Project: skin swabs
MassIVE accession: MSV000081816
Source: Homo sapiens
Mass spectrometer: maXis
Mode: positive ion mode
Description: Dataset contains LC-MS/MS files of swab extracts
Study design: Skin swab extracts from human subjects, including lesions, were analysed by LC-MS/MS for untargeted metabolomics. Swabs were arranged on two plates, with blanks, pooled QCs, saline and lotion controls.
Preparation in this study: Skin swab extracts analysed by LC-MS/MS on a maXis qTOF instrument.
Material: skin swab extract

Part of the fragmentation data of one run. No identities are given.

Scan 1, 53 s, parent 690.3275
# mass	Rel. Int.
214.082	16
226.083	14
244.084	47
374.148	33
375.157	16
431.198	18
449.221	44
450.215	15
485.192	100
487.187	69

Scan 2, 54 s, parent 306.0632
# mass	Rel. Int.
182.005	19
202.041	19
212.037	28
230.040	23
242.044	22
260.060	100
261.058	24
278.063	44
302.087	21
306.061	82

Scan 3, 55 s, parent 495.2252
# mass	Rel. Int.
196.065	20
227.075	15
244.083	68
256.041	16
262.095	18
290.092	98
374.145	45
449.210	100
450.215	32
495.232	29

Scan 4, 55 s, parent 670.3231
# mass	Rel. Int.
205.064	10
212.037	25
242.049	20
260.060	37
317.116	10
335.126	37
390.119	15
465.188	100
466.189	23
467.196	14

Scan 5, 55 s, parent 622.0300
# mass	Rel. Int.
228.108	5
249.986	6
252.044	6
311.942	8
320.012	5
393.965	7
395.967	5
458.991	7
540.005	15
622.033	100

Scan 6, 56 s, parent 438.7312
# mass	Rel. Int.
188.126	12
206.138	100
207.141	8
208.140	3
212.033	6
230.050	6
233.098	3
242.047	12
260.057	24
335.124	14

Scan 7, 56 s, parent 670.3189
# mass	Rel. Int.
212.036	15
230.045	11
242.049	41
260.058	64
278.070	11
335.127	46
372.107	10
390.125	27
465.189	100
466.192	26

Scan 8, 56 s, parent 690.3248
# mass	Rel. Int.
214.070	14
244.085	69
245.087	14
300.066	12
374.150	77
449.216	93
450.213	23
485.195	100
486.192	31
487.193	33

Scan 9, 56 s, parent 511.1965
# mass	Rel. Int.
188.125	19
242.045	15
260.056	49
280.062	10
301.092	15
335.125	24
390.126	13
463.197	20
465.184	100
466.205	13

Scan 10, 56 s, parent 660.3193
# mass	Rel. Int.
188.125	15
250.053	21
251.050	12
322.106	13
325.120	13
335.103	17
453.192	13
455.184	100
456.189	41
457.176	11

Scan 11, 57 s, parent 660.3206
# mass	Rel. Int.
250.054	10
252.049	7
267.100	7
268.064	11
322.116	9
325.121	12
419.168	12
437.172	8
455.185	100
456.192	34

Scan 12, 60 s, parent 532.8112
# mass	Rel. Int.
169.021	4
188.127	9
206.140	8
214.069	4
225.111	100
247.115	4
327.679	77
328.145	5
328.174	13
328.675	12

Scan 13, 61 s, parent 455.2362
# mass	Rel. Int.
193.038	14
206.139	22
250.056	17
253.059	22
305.162	13
322.115	17
417.222	13
435.225	100
436.218	14
436.243	14

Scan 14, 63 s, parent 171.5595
# mass	Rel. Int.
98.961	37
102.053	33
111.969	29
113.964	100
114.049	35
129.931	22
142.129	34
147.047	34
148.002	24
151.047	94

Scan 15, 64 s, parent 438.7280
# mass	Rel. Int.
188.135	41
206.138	100
207.144	23
229.124	72
230.120	21
242.050	32
262.066	23
307.129	20
335.135	22
436.249	26

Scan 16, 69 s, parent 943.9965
# mass	Rel. Int.
228.121	50
249.063	25
501.024	39
538.846	12
590.765	20
617.087	25
805.741	19
866.736	30
872.686	15
943.984	100

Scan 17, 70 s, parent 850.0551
# mass	Rel. Int.
229.135	17
247.929	13
389.971	11
410.774	12
521.072	18
543.944	12
553.657	18
675.976	17
808.004	100
808.997	29

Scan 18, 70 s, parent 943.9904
# mass	Rel. Int.
164.917	14
339.740	20
523.028	14
617.543	14
674.892	14
734.977	22
757.942	15
780.562	13
864.812	22
943.991	100

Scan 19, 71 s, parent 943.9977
# mass	Rel. Int.
206.134	28
554.817	17
567.821	11
585.853	13
643.631	15
653.839	11
658.667	16
790.940	17
794.990	11
943.998	100

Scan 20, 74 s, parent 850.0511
# mass	Rel. Int.
228.118	25
245.931	17
320.948	19
519.813	17
523.902	14
675.982	23
679.006	23
807.997	100
809.011	74
850.053	39

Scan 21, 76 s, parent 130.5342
# mass	Rel. Int.
111.021	100
111.967	60
113.058	42
113.959	91
114.062	59
127.979	58

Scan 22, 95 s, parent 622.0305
# mass	Rel. Int.
227.928	3
229.915	4
248.925	4
274.935	5
289.941	4
290.924	5
331.950	7
411.982	4
540.003	12
622.027	100

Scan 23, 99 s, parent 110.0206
# mass	Rel. Int.
77.997	100
94.027	90
102.035	74
110.019	83

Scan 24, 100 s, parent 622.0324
# mass	Rel. Int.
227.923	4
245.933	3
290.928	3
291.937	4
349.967	3
393.982	3
455.988	3
475.997	4
540.005	10
622.027	100

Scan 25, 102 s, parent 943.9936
# mass	Rel. Int.
361.861	12
543.667	17
600.582	16
705.206	8
764.410	29
861.553	17
943.993	100

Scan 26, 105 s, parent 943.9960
# mass	Rel. Int.
188.943	30
278.129	87
525.908	100
586.823	62
683.715	36
737.991	96
759.780	51
781.749	70
802.647	62
810.036	83

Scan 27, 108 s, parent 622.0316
# mass	Rel. Int.
268.980	4
274.933	5
331.954	4
332.957	6
351.960	5
393.962	6
477.980	4
540.014	11
558.029	4
622.031	100

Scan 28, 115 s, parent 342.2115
# mass	Rel. Int.
105.036	34
133.928	21
157.120	27
166.094	28
182.947	10
195.123	15
288.043	18
297.147	18
300.206	4
342.209	100

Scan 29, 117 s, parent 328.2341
# mass	Rel. Int.
97.988	24
180.181	24
247.118	55
283.148	26
283.180	100
284.127	29
284.181	28
285.179	24
285.277	31
328.233	84

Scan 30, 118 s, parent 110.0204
# mass	Rel. Int.
77.998	55
96.014	75
99.012	45
110.020	100

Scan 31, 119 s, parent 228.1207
# mass	Rel. Int.
97.968	12
128.950	16
132.979	13
142.971	7
145.932	35
186.951	73
209.191	16
228.117	100

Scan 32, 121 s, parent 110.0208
# mass	Rel. Int.
78.000	10
87.004	36
88.024	21
90.957	9
99.011	20
110.020	100

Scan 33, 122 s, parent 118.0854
# mass	Rel. Int.
100.957	19
118.087	100

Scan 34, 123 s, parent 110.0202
# mass	Rel. Int.
87.002	43
89.508	64
98.015	80
98.487	33
98.512	100

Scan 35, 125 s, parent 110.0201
# mass	Rel. Int.
87.008	19
89.508	61
98.512	100
99.014	13

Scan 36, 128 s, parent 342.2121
# mass	Rel. Int.
116.068	31
177.114	28
178.115	23
191.176	29
207.119	36
279.992	35
283.194	33
297.161	100
324.195	24
332.217	27

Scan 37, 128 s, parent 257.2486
# mass	Rel. Int.
85.102	32
103.077	8
177.108	24
257.251	100

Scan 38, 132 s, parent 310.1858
# mass	Rel. Int.
131.065	100
176.131	77
235.114	74

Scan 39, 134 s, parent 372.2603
# mass	Rel. Int.
133.080	20
160.092	27
177.112	23
248.150	24
279.162	21
283.179	26
326.213	41
327.197	100
354.213	58
357.209	37

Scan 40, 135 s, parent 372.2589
# mass	Rel. Int.
116.068	26
160.095	16
161.102	12
177.160	11
327.202	80
328.199	18
336.201	10
354.215	48
357.284	11
372.259	100

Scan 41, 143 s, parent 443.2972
# mass	Rel. Int.
160.094	7
204.122	18
248.147	22
264.182	15
292.172	20
336.196	9
370.241	12
398.237	100
399.236	19
408.220	8

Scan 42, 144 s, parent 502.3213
# mass	Rel. Int.
95.087	21
124.070	26
131.081	22
166.061	21
185.054	22
188.126	21
270.132	22
281.176	23
479.236	24
502.320	100

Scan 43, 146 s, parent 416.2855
# mass	Rel. Int.
133.087	20
161.019	5
270.165	6
370.236	5
371.228	64
371.293	4
372.233	9
388.265	4
398.238	9
416.286	100

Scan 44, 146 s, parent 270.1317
# mass	Rel. Int.
270.130	100

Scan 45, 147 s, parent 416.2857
# mass	Rel. Int.
89.065	6
112.115	5
133.085	18
134.093	5
177.111	4
327.208	10
371.225	45
372.233	7
398.236	15
416.285	100

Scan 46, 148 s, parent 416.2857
# mass	Rel. Int.
129.058	2
133.084	6
177.111	10
265.165	3
284.175	2
371.226	53
372.227	4
372.258	2
398.241	4
416.284	100

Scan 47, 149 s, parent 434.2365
# mass	Rel. Int.
202.097	8
215.039	10
228.120	16
241.073	7
242.793	7
256.875	9
373.821	9
393.208	7
432.173	7
434.235	100

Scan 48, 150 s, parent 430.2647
# mass	Rel. Int.
133.087	12
218.145	7
228.120	14
229.125	6
306.189	9
315.102	6
385.201	26
412.262	7
413.265	6
430.264	100

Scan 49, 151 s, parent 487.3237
# mass	Rel. Int.
160.093	24
204.122	37
248.147	19
249.165	19
292.175	20
336.200	13
380.220	21
414.268	30
424.244	13
442.264	100

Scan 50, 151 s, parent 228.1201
# mass	Rel. Int.
117.936	20
143.956	13
145.928	15
163.938	20
204.969	20
206.090	27
228.118	100

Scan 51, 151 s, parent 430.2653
# mass	Rel. Int.
86.064	36
137.059	39
217.102	38
228.106	26
385.202	100
387.204	39
411.081	37
412.250	64
428.271	34
430.266	87

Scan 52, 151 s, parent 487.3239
# mass	Rel. Int.
102.057	7
204.122	17
229.132	6
264.180	11
292.178	24
380.225	8
414.273	6
442.267	100
443.266	11
444.274	6

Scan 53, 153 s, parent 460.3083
# mass	Rel. Int.
133.084	24
179.012	5
204.122	8
294.183	7
415.258	17
417.253	6
442.260	20
442.324	6
443.264	6
460.311	100

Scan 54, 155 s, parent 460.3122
# mass	Rel. Int.
133.087	8
174.117	2
177.110	4
205.063	2
262.167	2
415.254	49
415.478	2
416.263	5
442.256	3
460.313	100

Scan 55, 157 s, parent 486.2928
# mass	Rel. Int.
160.097	15
204.126	27
205.122	11
248.146	67
292.183	27
336.196	26
337.200	11
380.230	14
442.263	15
486.286	100

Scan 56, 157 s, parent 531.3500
# mass	Rel. Int.
220.156	9
248.146	17
249.154	13
292.145	9
292.176	13
336.203	23
458.302	10
486.290	100
487.298	26
488.301	11

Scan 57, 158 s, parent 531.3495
# mass	Rel. Int.
177.111	18
234.177	17
248.150	33
292.171	33
336.203	27
434.917	15
443.229	19
468.269	22
486.291	100
487.292	26

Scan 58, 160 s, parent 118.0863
# mass	Rel. Int.
102.054	22
118.087	100

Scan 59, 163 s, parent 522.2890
# mass	Rel. Int.
103.040	15
164.928	16
197.122	14
314.199	12
335.942	8
475.257	14
476.317	16
519.304	28
520.224	11
522.287	100

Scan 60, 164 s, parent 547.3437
# mass	Rel. Int.
160.095	15
204.124	21
248.146	45
292.176	36
336.198	31
380.223	22
502.315	12
530.313	100
531.316	11
532.322	12

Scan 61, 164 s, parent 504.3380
# mass	Rel. Int.
177.111	20
318.990	14
363.194	13
455.802	12
459.283	30
460.276	14
486.293	13
486.348	13
487.286	11
504.339	100

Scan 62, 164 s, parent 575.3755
# mass	Rel. Int.
128.070	25
160.098	24
248.169	31
292.171	40
322.184	23
336.201	39
345.067	26
387.017	28
530.316	100
560.331	43

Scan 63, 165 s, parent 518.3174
# mass	Rel. Int.
121.087	16
229.075	16
283.176	24
297.184	21
454.278	17
455.268	30
473.256	35
500.301	24
503.306	100
518.322	75

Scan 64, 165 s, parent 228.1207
# mass	Rel. Int.
186.572	15
228.122	100

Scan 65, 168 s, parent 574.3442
# mass	Rel. Int.
204.122	13
218.140	12
232.119	17
248.148	35
249.150	18
292.171	23
293.177	12
336.197	35
380.234	19
574.342	100

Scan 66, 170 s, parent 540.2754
# mass	Rel. Int.
224.014	24
247.143	21
353.032	21
370.968	20
377.465	47
433.955	22
481.259	72
483.267	20
522.019	25
540.270	100

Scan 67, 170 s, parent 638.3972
# mass	Rel. Int.
87.051	12
133.085	38
145.087	10
578.315	10
618.369	26
619.380	12
620.369	12
621.363	56
622.369	18
638.395	100

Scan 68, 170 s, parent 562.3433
# mass	Rel. Int.
133.089	44
209.136	26
300.007	21
395.243	19
489.242	21
503.325	28
518.331	21
547.326	100
548.325	19
562.339	57

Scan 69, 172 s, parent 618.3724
# mass	Rel. Int.
248.149	29
249.152	17
292.175	22
336.203	71
380.228	57
381.234	19
424.245	21
455.993	14
540.003	14
618.370	100

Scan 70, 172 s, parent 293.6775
# mass	Rel. Int.
149.948	7
187.101	59
195.176	100
205.084	37
220.114	83
235.094	50
251.084	34
266.162	51

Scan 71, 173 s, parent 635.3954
# mass	Rel. Int.
204.119	17
249.153	12
292.173	20
336.203	37
380.227	18
381.230	19
424.248	13
468.276	18
618.367	100
619.368	30

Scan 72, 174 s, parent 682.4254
# mass	Rel. Int.
169.083	12
219.118	20
305.167	14
515.082	13
527.633	12
532.852	12
577.191	13
665.400	36
666.379	18
682.417	100

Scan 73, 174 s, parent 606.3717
# mass	Rel. Int.
103.041	16
156.995	9
175.092	9
369.960	10
524.806	10
561.290	9
587.329	26
588.333	9
588.363	16
606.365	100

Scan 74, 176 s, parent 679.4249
# mass	Rel. Int.
292.176	33
336.201	32
350.213	19
380.227	43
439.269	26
468.278	36
613.350	17
632.378	17
662.394	100
663.394	24

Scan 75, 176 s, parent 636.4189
# mass	Rel. Int.
87.047	3
89.062	4
133.088	11
135.116	4
328.192	3
395.242	4
439.275	4
591.369	7
619.366	5
636.416	100

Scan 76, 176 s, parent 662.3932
# mass	Rel. Int.
292.172	39
336.209	46
337.219	30
350.194	38
380.227	100
381.222	32
456.041	35
468.281	49
525.780	32
534.615	33

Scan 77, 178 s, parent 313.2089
# mass	Rel. Int.
133.084	100
163.022	50
190.052	21
239.997	20
297.142	28
311.253	39

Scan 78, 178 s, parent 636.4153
# mass	Rel. Int.
331.212	16
364.022	16
412.261	15
414.934	21
534.044	20
566.427	18
587.214	36
591.352	18
593.359	18
636.423	100

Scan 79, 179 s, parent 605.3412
# mass	Rel. Int.
103.042	27
131.071	26
133.083	100
221.140	28
235.114	21
295.176	27
300.163	23
341.169	21
374.043	24
591.377	37

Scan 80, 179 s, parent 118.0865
# mass	Rel. Int.
118.087	100
118.123	9

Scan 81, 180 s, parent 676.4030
# mass	Rel. Int.
129.066	58
330.177	53
350.203	55
394.243	80
438.261	80
482.300	63
556.338	74
635.384	61
662.390	63
673.343	100

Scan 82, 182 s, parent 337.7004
# mass	Rel. Int.
105.043	75
133.084	68
175.151	78
188.102	100
217.156	62
233.063	69
246.921	67
299.167	66
315.157	95
329.176	72

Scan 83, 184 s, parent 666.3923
# mass	Rel. Int.
103.038	18
207.121	15
221.115	11
225.931	14
408.180	14
458.853	13
524.275	13
622.032	100
623.036	11
666.391	70

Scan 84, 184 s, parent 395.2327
# mass	Rel. Int.
171.118	28
228.155	28
284.040	41
305.151	56
336.199	36
349.186	43
370.176	32
379.250	36
386.719	100
387.222	30

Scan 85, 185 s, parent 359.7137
# mass	Rel. Int.
89.059	54
133.086	100
144.076	65
166.090	39
177.115	53
221.136	47
337.164	39
340.208	56
351.202	54
351.700	84

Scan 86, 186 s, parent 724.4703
# mass	Rel. Int.
133.096	11
177.107	18
178.115	14
333.079	16
349.818	15
356.963	11
360.219	11
636.879	12
670.818	11
724.460	100

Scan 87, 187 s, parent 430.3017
# mass	Rel. Int.
177.108	28
196.126	26
210.957	27
248.154	41
299.217	33
352.181	27
397.745	35
413.266	65
414.273	37
430.301	100

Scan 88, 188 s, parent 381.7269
# mass	Rel. Int.
89.058	32
90.065	21
133.085	58
155.095	22
166.091	22
177.111	100
208.139	22
210.117	19
324.955	22
373.216	75

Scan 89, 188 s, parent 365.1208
# mass	Rel. Int.
89.060	18
133.087	10
134.088	6
198.112	10
228.129	7
249.175	8
284.181	8
302.067	6
309.194	7
365.118	100

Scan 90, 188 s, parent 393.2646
# mass	Rel. Int.
89.064	66
133.081	75
133.097	66
164.108	76
177.113	100
221.137	56
265.164	71
288.180	62
303.137	55
327.151	67

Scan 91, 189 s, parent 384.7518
# mass	Rel. Int.
133.087	100
159.078	34
189.122	44
227.118	37
238.031	39
251.003	34
264.861	35
269.136	37
309.187	35
360.260	35

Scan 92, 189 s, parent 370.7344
# mass	Rel. Int.
89.057	80
133.085	87
155.097	56
177.109	100
183.094	35
195.124	39
199.124	46
227.101	33
243.146	42
363.224	38

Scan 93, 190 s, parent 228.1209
# mass	Rel. Int.
168.000	5
186.929	16
228.119	100

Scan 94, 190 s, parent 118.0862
# mass	Rel. Int.
78.987	15
118.086	100

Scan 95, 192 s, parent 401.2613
# mass	Rel. Int.
89.062	42
102.067	25
155.095	46
221.138	44
383.258	25
384.237	100
384.702	19
393.262	23
393.756	24
395.223	79

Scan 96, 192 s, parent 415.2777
# mass	Rel. Int.
133.083	71
177.110	99
183.088	66
188.129	100
189.044	57
205.963	59
284.182	56
295.938	48
372.066	53
397.244	56

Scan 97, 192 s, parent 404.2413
# mass	Rel. Int.
89.059	82
133.085	64
144.084	43
158.090	29
177.112	72
221.142	30
254.141	100
297.180	32
395.219	38
395.719	46

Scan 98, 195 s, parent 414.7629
# mass	Rel. Int.
89.060	80
133.086	98
177.111	100
199.126	19
221.137	57
222.141	20
265.158	18
353.211	13
406.745	13
413.206	29

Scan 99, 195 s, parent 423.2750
# mass	Rel. Int.
89.059	31
133.087	100
177.112	31
232.123	12
265.167	11
406.244	37
406.754	16
414.757	26
415.264	8
417.239	22

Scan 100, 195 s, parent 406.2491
# mass	Rel. Int.
89.060	16
102.067	27
124.080	10
133.085	100
177.114	22
193.050	25
194.048	15
199.125	16
221.137	26
406.248	30

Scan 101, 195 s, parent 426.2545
# mass	Rel. Int.
89.064	69
133.081	94
144.067	60
320.184	68
342.190	64
373.213	60
403.199	83
406.741	83
417.227	90
417.737	100

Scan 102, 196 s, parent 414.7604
# mass	Rel. Int.
89.059	51
111.044	30
131.070	28
133.086	100
205.002	28
221.137	51
245.131	26
263.192	28
265.161	59
407.250	35

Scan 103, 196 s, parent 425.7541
# mass	Rel. Int.
133.085	100
172.076	35
175.092	25
176.929	25
201.043	30
221.140	48
274.179	25
417.262	37
417.753	25
423.702	25

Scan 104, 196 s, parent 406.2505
# mass	Rel. Int.
89.057	65
133.085	100
155.101	49
190.132	45
211.106	40
232.132	50
237.075	40
341.238	62
369.160	37
388.220	42

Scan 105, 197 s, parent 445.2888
# mass	Rel. Int.
89.061	39
133.084	100
177.112	43
221.135	36
243.146	20
397.247	18
427.293	24
428.256	55
436.773	56
437.264	19

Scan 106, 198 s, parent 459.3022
# mass	Rel. Int.
89.060	100
133.086	74
177.108	53
221.154	42
233.087	38
298.173	41
327.197	61
357.166	43
441.268	39
457.226	49

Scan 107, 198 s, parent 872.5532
# mass	Rel. Int.
89.064	37
133.088	100
221.136	52
341.170	42
387.990	36
475.038	36
523.164	35
613.997	37
851.693	35
855.521	47

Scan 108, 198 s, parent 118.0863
# mass	Rel. Int.
118.088	100

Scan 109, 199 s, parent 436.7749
# mass	Rel. Int.
89.058	50
102.066	32
103.041	29
107.068	36
124.080	31
154.123	31
177.109	100
219.122	29
221.146	27
428.775	33

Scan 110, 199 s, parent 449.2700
# mass	Rel. Int.
89.058	11
133.085	16
193.050	100
237.078	22
431.190	23
432.192	13
435.262	9
447.222	18
447.763	10
449.271	98

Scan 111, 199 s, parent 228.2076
# mass	Rel. Int.
128.947	15
163.941	59
183.148	100
186.954	58
186.979	58

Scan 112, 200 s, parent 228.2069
# mass	Rel. Int.
91.052	50
153.957	62
163.944	50
165.166	46
183.155	18
184.149	13
186.960	100
187.055	65

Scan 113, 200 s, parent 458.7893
# mass	Rel. Int.
89.060	98
133.086	100
177.113	68
199.121	21
221.139	27
229.984	16
450.288	20
451.271	16
457.229	18
458.793	21

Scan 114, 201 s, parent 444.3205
# mass	Rel. Int.
103.040	35
147.099	35
177.108	27
249.166	27
274.031	26
341.823	30
427.289	42
428.291	30
435.719	25
444.320	100

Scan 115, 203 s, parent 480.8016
# mass	Rel. Int.
89.057	14
133.085	100
144.076	15
177.112	73
199.127	17
243.150	28
295.173	20
327.203	14
472.791	12
479.241	30

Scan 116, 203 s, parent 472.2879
# mass	Rel. Int.
89.060	44
133.085	100
147.066	11
155.100	30
177.113	28
178.113	21
221.139	28
222.140	12
243.152	13
265.163	23

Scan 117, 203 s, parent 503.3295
# mass	Rel. Int.
157.085	70
175.100	64
177.098	89
221.139	69
262.163	75
283.178	72
294.192	74
431.196	66
495.331	60
503.333	100

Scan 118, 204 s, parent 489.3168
# mass	Rel. Int.
103.039	100
103.075	33
131.072	39
133.083	66
177.114	86
193.047	93
221.143	41
237.077	78
475.215	86
483.272	76
